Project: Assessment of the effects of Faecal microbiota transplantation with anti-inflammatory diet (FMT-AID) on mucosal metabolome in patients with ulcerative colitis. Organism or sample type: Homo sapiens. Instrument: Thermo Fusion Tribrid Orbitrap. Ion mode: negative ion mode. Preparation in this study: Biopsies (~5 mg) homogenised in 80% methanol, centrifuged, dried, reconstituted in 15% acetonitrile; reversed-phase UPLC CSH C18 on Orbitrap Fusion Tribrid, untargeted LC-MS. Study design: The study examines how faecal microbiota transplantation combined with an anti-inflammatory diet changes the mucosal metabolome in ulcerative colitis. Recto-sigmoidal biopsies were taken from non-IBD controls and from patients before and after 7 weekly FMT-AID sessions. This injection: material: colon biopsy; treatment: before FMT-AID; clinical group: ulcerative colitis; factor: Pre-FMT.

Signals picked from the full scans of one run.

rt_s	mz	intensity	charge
457	314.209	3.3e4	-
457	513.305	2.9e4	-
457	498.257	1.9e4	-
457	213.113	7.2e3	-
457	115.922	7.0e3	-
459	616.332	7.0e4	1
459	204.067	5.1e4	-
459	227.129	2.5e4	-
459	219.952	2.1e4	-
459	182.989	2.0e4	-
459	371.230	1.6e4	-
459	357.215	1.2e4	-
459	85.029	6.9e3	-
459	162.049	6.4e3	-
459	236.927	5.0e3	-
461	283.119	7.3e4	1
461	243.124	2.0e4	-
461	74.930	1.6e4	-
461	245.103	6.8e3	-
461	112.004	5.7e3	-
463	392.183	7.8e4	-
463	206.082	2.8e4	-
463	561.305	2.1e4	-
463	416.181	2.1e4	-
463	781.347	1.8e4	-
463	184.098	1.5e4	-
463	330.921	7.3e3	-
464	358.199	5.0e4	-
464	218.086	3.6e4	-
464	825.365	2.9e4	-
464	338.172	2.6e4	-
464	247.082	2.4e4	-
464	378.204	1.8e4	-
464	247.022	1.7e4	-
464	192.993	1.1e4	-
464	245.093	1.0e4	-
464	116.930	9.2e3	-
466	710.352	6.9e4	1
466	90.994	4.3e4	-
466	372.214	2.4e4	-
466	674.353	2.3e4	-
466	284.079	1.5e4	-
466	391.199	9.4e3	-
466	406.199	8.3e3	-
466	276.128	7.6e3	-
466	391.140	6.7e3	-
468	217.108	3.1e4	-
468	528.711	2.6e4	2
468	195.064	1.9e4	-
468	344.219	1.8e4	-
468	164.035	1.7e4	-
468	345.119	1.4e4	-
468	321.146	1.3e4	-
468	299.114	1.0e4	-
468	229.145	7.8e3	-
470	138.020	7.8e4	-
470	270.096	3.7e4	-
470	91.013	2.6e4	-
470	334.187	2.2e4	-
470	189.077	1.9e4	-
470	196.025	1.4e4	-
470	622.752	1.1e4	-
470	228.994	1.1e4	-
470	297.036	1.1e4	-
470	320.953	8.6e3	-
470	237.062	8.3e3	-
470	376.086	7.0e3	-
470	168.981	6.7e3	-
470	205.087	5.9e3	-
471	90.994	4.7e4	-
471	322.115	3.0e4	-
471	112.999	1.8e4	-
471	332.100	1.1e4	-
471	112.972	9.8e3	-
471	167.035	8.7e3	-
471	188.986	7.6e3	-
471	169.051	7.3e3	-
471	174.931	6.1e3	-
471	118.992	5.3e3	-
471	176.035	4.7e3	-
473	442.267	6.3e4	-
473	457.267	2.1e4	-
473	157.087	2.0e4	-
473	321.005	1.8e4	-
473	340.188	1.6e4	-
475	910.490	6.7e4	1
475	342.240	4.8e4	-
475	503.255	2.8e4	-
475	194.906	2.3e4	-
475	174.960	1.0e4	-
475	100.935	8.5e3	-
475	154.996	8.5e3	-
477	782.490	4.0e4	-
477	90.994	3.9e4	-
477	557.331	2.2e4	-
477	329.124	2.1e4	-
477	376.224	1.1e4	-
477	248.093	9.4e3	-
477	244.065	9.0e3	-
477	270.971	8.8e3	-
477	186.929	6.4e3	-
477	147.066	5.3e3	-
479	243.033	2.7e4	-
479	166.998	2.7e4	-
479	261.008	2.6e4	-
479	413.277	1.6e4	-
479	229.108	1.0e4	-
479	164.072	7.5e3	-
479	223.098	5.8e3	-
479	323.118	5.0e3	-
480	515.284	7.8e4	1
480	815.922	6.6e4	2
480	364.125	3.2e4	-
480	254.939	1.7e4	-
480	304.080	1.7e4	-
480	175.098	1.6e4	-
480	429.272	1.5e4	-
480	239.054	1.5e4	-
480	305.151	8.2e3	-
480	91.235	7.6e3	-
480	615.738	6.8e3	-
480	178.957	6.7e3	-
480	90.773	6.6e3	-
480	134.922	5.4e3	-
482	168.030	2.5e4	-
482	502.252	1.9e4	-
482	222.947	5.2e3	-
482	100.004	5.1e3	-
484	332.281	7.6e4	-
484	227.093	5.3e4	-
484	127.076	3.1e4	-
484	477.272	2.9e4	-
484	269.103	2.6e4	-
484	356.256	2.5e4	-
484	254.054	1.8e4	-
484	407.007	1.4e4	-
484	471.283	1.3e4	-
484	283.155	1.0e4	-
484	259.119	9.5e3	-
484	104.929	5.9e3	-
486	217.108	5.6e4	-
486	385.162	3.4e4	-
486	237.077	1.4e4	-
486	177.056	9.3e3	-
486	171.947	5.7e3	-
486	362.875	5.0e3	-
487	468.247	5.1e4	-
487	91.013	4.5e4	-
487	146.923	4.2e4	-
487	809.442	4.2e4	1
487	90.993	2.6e4	-
487	828.400	1.1e4	-
487	130.929	1.0e4	-
487	89.034	9.3e3	-
487	116.942	7.3e3	-
487	137.036	6.9e3	-
487	174.981	6.5e3	-
487	269.212	6.0e3	-
487	100.944	5.9e3	-
489	360.130	5.4e4	-
489	487.241	3.5e4	-
489	303.139	3.3e4	-
489	387.166	2.4e4	-
489	200.129	1.8e4	-
489	125.035	1.1e4	-
489	156.103	8.4e3	-
489	210.041	7.9e3	-
491	200.093	3.8e4	-
491	199.007	1.4e4	-
491	211.055	1.1e4	-
491	213.056	1.0e4	-
491	417.177	1.0e4	-
491	265.072	9.4e3	-
491	198.041	7.9e3	-
491	181.051	6.6e3	-
491	139.004	5.6e3	-
491	91.099	5.5e3	-
493	528.268	2.1e4	-
493	649.770	2.1e4	-
493	323.161	1.2e4	-
493	361.223	8.1e3	-
493	166.994	6.0e3	-
495	202.091	3.2e4	-
495	130.929	9.9e3	-
495	88.012	5.5e3	-
496	234.077	2.8e4	-
496	317.114	2.3e4	-
496	183.005	8.3e3	-
496	425.241	8.0e3	-
496	196.922	6.7e3	-
496	164.043	6.6e3	-
496	188.986	6.3e3	-
496	166.014	5.6e3	-
496	115.934	4.9e3	-
498	207.030	2.4e4	-
498	329.026	2.3e4	-
498	278.028	2.2e4	-
498	319.130	2.1e4	-
498	241.108	1.5e4	-
498	189.113	1.2e4	-
